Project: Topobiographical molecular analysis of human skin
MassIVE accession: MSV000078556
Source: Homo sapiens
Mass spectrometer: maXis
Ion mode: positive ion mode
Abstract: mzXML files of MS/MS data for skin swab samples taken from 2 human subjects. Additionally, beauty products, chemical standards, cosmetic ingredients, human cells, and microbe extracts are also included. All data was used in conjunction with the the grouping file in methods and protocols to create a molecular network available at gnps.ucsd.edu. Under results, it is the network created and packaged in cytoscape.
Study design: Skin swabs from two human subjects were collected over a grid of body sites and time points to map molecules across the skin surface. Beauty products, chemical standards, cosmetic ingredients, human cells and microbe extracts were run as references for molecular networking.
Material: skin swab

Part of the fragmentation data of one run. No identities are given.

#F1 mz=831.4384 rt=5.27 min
strong (>30%): 417.188
medium (5-30%): 418.191 437.190 438.192 417.253 419.194 245.144 105.071 135.120 357.203 757.029 123.078 595.255 345.140 829.445 105.034 287.190 369.210
weak (<5%): 125.094 135.083 200.055 203.143

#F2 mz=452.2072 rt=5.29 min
strong (>30%): 155.068 251.080 273.064 444.195 291.073 450.283 361.119 450.398
medium (5-30%): 109.066 322.116 237.080 450.229 127.075 141.118 354.705 449.335 201.148 229.067 258.098 259.081 283.084 430.162

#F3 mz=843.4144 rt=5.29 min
strong (>30%): 221.145 362.188 182.987 239.145 801.783 121.101 131.076 453.233 536.317 173.077 187.977 561.337 600.363 790.306 167.065 219.136 671.169 726.373 395.174 415.207 201.162 336.216

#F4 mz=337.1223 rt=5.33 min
strong (>30%): 335.218 237.123 317.874
medium (5-30%): 255.896 335.284 177.868 196.029 214.983 293.031 335.123 335.183

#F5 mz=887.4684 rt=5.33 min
strong (>30%): 885.459 121.102 104.111 173.083 249.195 883.438 610.544 568.786 844.377 512.333 313.026 573.328 120.143 134.068 145.094 155.072 174.087 277.102 319.123 345.857 349.171 382.154

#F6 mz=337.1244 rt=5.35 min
strong (>30%): 335.215
medium (5-30%): 293.205 238.184 247.137 175.134 271.091 163.114 176.965 107.088 128.060 140.988 275.265 212.087 298.159 151.097 165.125 200.072

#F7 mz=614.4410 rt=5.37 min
strong (>30%): 300.288 282.279
medium (5-30%): 283.283 252.264 301.296 612.331 333.662 141.092 220.986 242.041 253.143 275.119 405.038 455.149 545.385 611.284 185.215 219.104 263.076 282.318 301.104 301.139

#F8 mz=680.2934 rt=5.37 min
strong (>30%): 365.137 337.103 366.137
medium (5-30%): 338.107 365.201 367.132 677.393 186.139 265.014 174.989 352.686 149.058 211.979 231.112 309.990 320.089 325.200 661.429 121.104 127.009 359.217 361.179

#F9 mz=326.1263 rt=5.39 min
strong (>30%): 149.059 285.280 267.268 105.033 150.067 181.031 209.120 295.244
medium (5-30%): 307.263 156.066 227.161 308.277 312.171 105.069 182.119 211.175 228.169 306.190 106.033 235.043 121.101 264.244

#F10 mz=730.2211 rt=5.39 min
strong (>30%): 434.076 416.066
medium (5-30%): 149.061 435.083 105.034 197.013 417.068 189.129 436.083 345.066 408.196 415.153 449.386 475.109 429.144 418.182 580.753 123.076 127.110 177.123 219.019 482.298

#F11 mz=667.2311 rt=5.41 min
strong (>30%): 353.078
medium (5-30%): 354.080 355.075 337.101 475.099 490.682 513.296 356.197 504.233 123.039 508.080
weak (<5%): 255.092 499.108 353.179 121.099 149.059 229.074 247.097 257.103 328.211 352.119 368.657

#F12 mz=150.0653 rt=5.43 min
strong (>30%): 105.033
medium (5-30%): 150.062 106.036 78.941 115.963 131.092

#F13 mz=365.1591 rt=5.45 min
strong (>30%): 363.159 243.098 363.222 297.167 305.106 101.096 183.205 292.161 189.110 202.096 308.218 163.146 235.134 177.131 248.198 295.186 97.065 182.974 236.203 323.154 363.253 211.094

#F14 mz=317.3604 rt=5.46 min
strong (>30%): 149.060
medium (5-30%): 105.033 150.063 137.097 281.251 189.165 106.038
weak (<5%): 235.245 109.100 245.227 153.127

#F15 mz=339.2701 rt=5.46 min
strong (>30%): 337.104
medium (5-30%): 337.233 196.046 97.970
weak (<5%): 212.084

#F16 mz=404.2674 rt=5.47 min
strong (>30%): 191.107 237.148
medium (5-30%): 135.080 192.110 107.049 238.150 173.092 161.093

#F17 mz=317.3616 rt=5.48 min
strong (>30%): 149.060
medium (5-30%): 105.033 150.062 133.101 155.107 199.168 245.224 253.247 97.101 164.152 264.235 111.118
weak (<5%): 263.236 119.090 153.171 118.010 125.134 189.110 269.960 127.108 139.108 161.131

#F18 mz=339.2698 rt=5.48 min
strong (>30%): 337.104
medium (5-30%): 212.083
weak (<5%): 127.081 128.939

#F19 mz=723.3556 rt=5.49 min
strong (>30%): 337.107 338.108
medium (5-30%): 345.199 175.136 237.135 121.104 317.183 323.124 561.266 187.068 390.049 226.164 295.135 335.218 409.196 680.929 127.069 155.085 325.167 450.098 453.250 646.335

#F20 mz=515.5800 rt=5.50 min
strong (>30%): 258.278 259.283
medium (5-30%): 260.282 513.007 99.030 170.106 361.269 365.149 145.058 379.686 157.098 284.128 107.086 364.242 455.110 482.323 95.089 208.141 225.140 240.273 275.122 351.217

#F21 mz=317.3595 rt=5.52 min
strong (>30%): 149.060
medium (5-30%): 105.032 150.062 159.969 225.040 281.247 105.052 106.035 165.171
weak (<5%): 232.932 244.173 247.152 257.192 297.236 106.080 113.095 123.081 128.114 141.127 141.161 167.111 187.117

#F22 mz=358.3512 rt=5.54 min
strong (>30%): 163.075
medium (5-30%): 105.033 164.078 289.215 143.080 202.869 253.111 162.963 106.031 297.163 321.236 356.355 106.049 233.233 265.076

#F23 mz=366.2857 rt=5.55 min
strong (>30%): 341.123 348.257 154.933 305.107 190.957 267.161 145.101 159.076 255.234 351.243 159.116 170.090 191.147 277.187 346.127 355.121 306.214
medium (5-30%): 113.080 142.159 161.098 305.250 343.126

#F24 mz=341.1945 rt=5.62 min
strong (>30%): 191.106 163.075
medium (5-30%): 133.064 135.079 173.095 325.143 192.110 164.081 147.082 145.064 134.068 339.114 103.055 326.147 107.049 117.070
weak (<5%): 105.032 128.063 317.175 325.252

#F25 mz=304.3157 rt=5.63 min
strong (>30%): 212.240 269.170 143.997 168.058 91.054 302.060 212.985 247.209 267.174 285.279 284.293

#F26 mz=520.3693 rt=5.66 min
strong (>30%): 184.072 124.999 104.106 502.322 294.217
medium (5-30%): 149.020 163.075 265.117 105.033 164.079 190.093 251.130 392.145 225.191 227.132 452.189 467.335 201.089 347.197 379.183 517.390 147.045

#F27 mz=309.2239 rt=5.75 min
strong (>30%): 193.123
medium (5-30%): 291.200 293.210 194.125 275.202 263.197 270.097 189.117 283.871 115.057 123.043 291.145 195.125 275.109 284.142 177.163 255.212 165.123 117.068 135.090 149.131 289.198

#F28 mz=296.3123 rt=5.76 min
strong (>30%): 255.225 257.243 109.103 193.200 125.098 235.110 139.009 143.001 151.074 153.124 151.123 259.182 97.992 111.081 129.070 137.133 143.111 144.090 217.195 239.237

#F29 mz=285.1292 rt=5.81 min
strong (>30%): 163.076 105.033
medium (5-30%): 164.079 197.155 251.200 283.278 139.109 267.170
weak (<5%): 255.133 146.126 187.166 269.255

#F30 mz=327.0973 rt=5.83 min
strong (>30%): 285.277 289.155 152.059 286.281 325.325
medium (5-30%): 95.088 169.088 325.197 255.238 117.055 145.120 151.145 106.037 142.942 153.063 219.202 257.249 305.140 109.105 119.077 126.047 248.210

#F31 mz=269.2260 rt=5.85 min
strong (>30%): 223.205
medium (5-30%): 251.202 141.127 183.137 224.205 143.089 151.043 156.969 267.116 133.972 201.179 121.102 215.183 111.080 158.962 194.132 203.177 207.207 144.085 211.115 109.103 135.113

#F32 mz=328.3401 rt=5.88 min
strong (>30%): 310.311 311.316
medium (5-30%): 149.059 280.298 285.278 281.302 155.106
weak (<5%): 109.103 293.212 312.319 303.292

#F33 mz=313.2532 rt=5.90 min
strong (>30%): 149.060 295.232 105.032 117.055 155.109 306.127 223.166 243.206 251.153 165.069 217.157 294.861
medium (5-30%): 166.133 255.985 308.906 152.102 275.198

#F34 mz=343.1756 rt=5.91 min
strong (>30%): 163.075 105.034
medium (5-30%): 164.079 341.354 341.242 106.038 138.089 165.082

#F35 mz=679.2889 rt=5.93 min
strong (>30%): 337.104 365.135 366.139
medium (5-30%): 338.112 265.257 677.304 135.115 231.148 149.065 159.113 169.127 209.117 297.064 379.090 677.413 673.948 157.103 158.990 335.191 415.024 176.988 337.252

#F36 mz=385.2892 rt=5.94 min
strong (>30%): 196.093 138.089
medium (5-30%): 197.097 298.076 127.110 238.104 297.260 132.043 167.111 381.059 322.302

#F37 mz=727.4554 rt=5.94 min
strong (>30%): 385.268
medium (5-30%): 386.269 243.152 471.180 97.101 138.087 295.138 448.351 365.126 510.255 105.073 144.071 196.091 305.206 323.041 389.256 513.241 161.098 313.233 487.099 691.426 725.461

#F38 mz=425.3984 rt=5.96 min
strong (>30%): 322.309
medium (5-30%): 323.312 160.132 99.057 324.316 277.217
weak (<5%): 161.137 107.086

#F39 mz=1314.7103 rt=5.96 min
strong (>30%): 433.209 217.107 155.071 389.180 173.081
medium (5-30%): 218.107 605.291 261.133 865.403 199.092 649.305 866.384 371.159 587.257 129.050 355.157 345.178 156.073 993.442 245.128 149.099 175.071

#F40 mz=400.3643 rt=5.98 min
strong (>30%): 398.318 133.103 355.142 337.135 357.147 164.079 264.089 297.303 374.243 107.047 243.211 282.205 306.113 103.037 143.066 163.072 115.106 209.163 271.245 341.272 296.302 319.124

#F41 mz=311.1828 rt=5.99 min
strong (>30%): 135.044 161.095
medium (5-30%): 136.047 309.137 118.078 146.074
weak (<5%): 105.071 115.053 253.225 255.076 138.099 149.065 155.136 161.136

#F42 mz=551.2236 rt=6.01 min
strong (>30%): 149.059 193.086
medium (5-30%): 105.034 150.061 341.102 194.091 519.353 305.088 451.199
weak (<5%): 173.093 250.923 251.128 307.137 337.106 511.171 526.988 147.074 193.911 235.186 342.132 345.219

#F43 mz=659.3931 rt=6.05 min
strong (>30%): 365.135
medium (5-30%): 366.141 367.139 317.206 659.383 163.116 253.120 639.419 135.081 471.357 243.056 482.267 297.239 105.032 177.110 197.013 97.099 144.958 223.104 370.113 410.279 493.593

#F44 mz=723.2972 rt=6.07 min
strong (>30%): 381.110
medium (5-30%): 382.112 383.111 365.132 427.109 384.101

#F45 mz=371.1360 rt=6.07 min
strong (>30%): 105.033 163.075
medium (5-30%): 164.077 310.304 237.005 293.032 368.140 369.151 191.103 361.045 150.978 257.013 341.174 212.988 177.097 283.248 327.337 365.149 155.106 167.001 218.983 341.666

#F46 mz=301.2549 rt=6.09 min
strong (>30%): 191.178 209.189 121.101
medium (5-30%): 135.117 283.229 192.184 139.111 109.100 95.087 258.253 153.127 177.091 107.087 111.081 245.212 127.117 141.089 113.095 119.084 171.137 257.255 286.193

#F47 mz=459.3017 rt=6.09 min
strong (>30%): 191.107
medium (5-30%): 192.109 135.080 309.202 163.075 323.164 253.142 107.050 414.072 173.094 175.111 105.034
weak (<5%): 310.222 105.073 131.088 175.133 324.177

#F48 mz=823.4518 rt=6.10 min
strong (>30%): 481.256 365.136
medium (5-30%): 482.261 366.143 367.149 483.259 365.092 513.318 457.982
weak (<5%): 185.120 510.287 327.221 401.121 484.271 787.844 147.098 279.038 483.346 524.696

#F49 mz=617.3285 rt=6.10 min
strong (>30%): 365.140 368.191 379.148 401.117 215.178 317.200 112.057 124.082 285.015 578.365 614.638 291.159 347.130 445.743 201.128 288.205 319.218 363.044 372.238 409.220 427.083 445.114

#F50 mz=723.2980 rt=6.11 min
strong (>30%): 381.109 382.114
medium (5-30%): 383.113 379.154 163.079 365.140 721.477 229.947 184.069 307.126 106.037 185.137 454.500 191.070 720.326 545.375 578.035 596.269
weak (<5%): 179.028 227.125 255.057 361.152

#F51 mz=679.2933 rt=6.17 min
strong (>30%): 365.138 337.105 366.140
medium (5-30%): 338.109 351.884 248.085 208.994 334.185 435.092 143.106 243.028 337.727 659.416 270.123 337.212 367.257 439.269 105.032 105.073 240.053 268.876 444.171

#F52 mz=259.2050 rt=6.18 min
strong (>30%): 129.054 185.115 111.044 101.059
medium (5-30%): 186.118 257.247 147.065 157.122 181.160 166.115 131.063 111.116 127.074 163.146 202.190 102.066 103.074 104.079 163.072 209.190

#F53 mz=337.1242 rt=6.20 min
strong (>30%): 335.124 151.095 149.029 212.147 334.334 335.265 335.344 116.983
medium (5-30%): 335.214

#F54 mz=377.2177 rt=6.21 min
strong (>30%): 297.240
medium (5-30%): 298.243 335.127 250.087 374.367 139.989 205.086 342.221 196.988 339.272 153.092 282.248

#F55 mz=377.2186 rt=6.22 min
strong (>30%): 297.241
medium (5-30%): 298.243 335.125 136.113 337.108 207.098 339.174 109.105 88.989 189.165 361.232 98.975 199.019 294.070 238.239 276.057 317.211 339.344
weak (<5%): 337.164 375.365

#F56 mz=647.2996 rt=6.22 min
strong (>30%): 335.126
medium (5-30%): 337.103 336.129
weak (<5%): 338.104

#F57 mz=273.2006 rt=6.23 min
strong (>30%): 255.174 197.132 225.126
medium (5-30%): 182.110 256.180 210.100 240.151 155.083 128.060 167.086 143.087 198.132 235.208 183.121 109.100 185.093 142.081 271.318 119.080 121.099 203.112 267.145

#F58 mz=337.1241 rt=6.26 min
strong (>30%): 335.124 318.214 279.240 122.993 135.044 142.126 215.053 296.138
medium (5-30%): 317.211 263.166 142.940 319.293 273.117 296.169

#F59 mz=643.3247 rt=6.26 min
strong (>30%): 365.138
medium (5-30%): 366.141 317.171 607.430 425.347 401.161 223.134 452.328 641.376 315.207 212.133 333.941 345.203 219.128 178.996 397.200 419.186 492.225 641.432 218.187 267.223 337.080

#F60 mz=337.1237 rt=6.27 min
strong (>30%): 335.127 319.285 314.137 151.096 260.056 177.089 238.135 313.180 319.229 145.065 191.106 228.151 274.124
medium (5-30%): 255.097 295.163 273.109 311.141 316.151

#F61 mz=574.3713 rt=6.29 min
strong (>30%): 149.023 279.160 205.086 301.140
medium (5-30%): 280.159 206.093 121.027 294.210 295.223 302.143 558.344 539.340 572.345 369.222
weak (<5%): 150.028 337.106 437.242 140.092 206.901 226.215 386.195 534.216

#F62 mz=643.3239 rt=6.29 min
strong (>30%): 365.137 366.141
medium (5-30%): 367.113 301.148 227.202 641.390 367.147 627.462 349.174 102.070 289.066 371.156 119.090 387.063 157.123 471.755 629.409 143.108 211.155 306.876 523.722 204.981

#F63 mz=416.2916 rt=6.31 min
strong (>30%): 319.284
medium (5-30%): 151.098 320.288 133.086 414.417 336.220 369.144 283.258 114.092 272.921 286.163 163.072 122.086 141.113 155.099 263.240 258.242 283.228 364.288 263.132 333.145 414.267
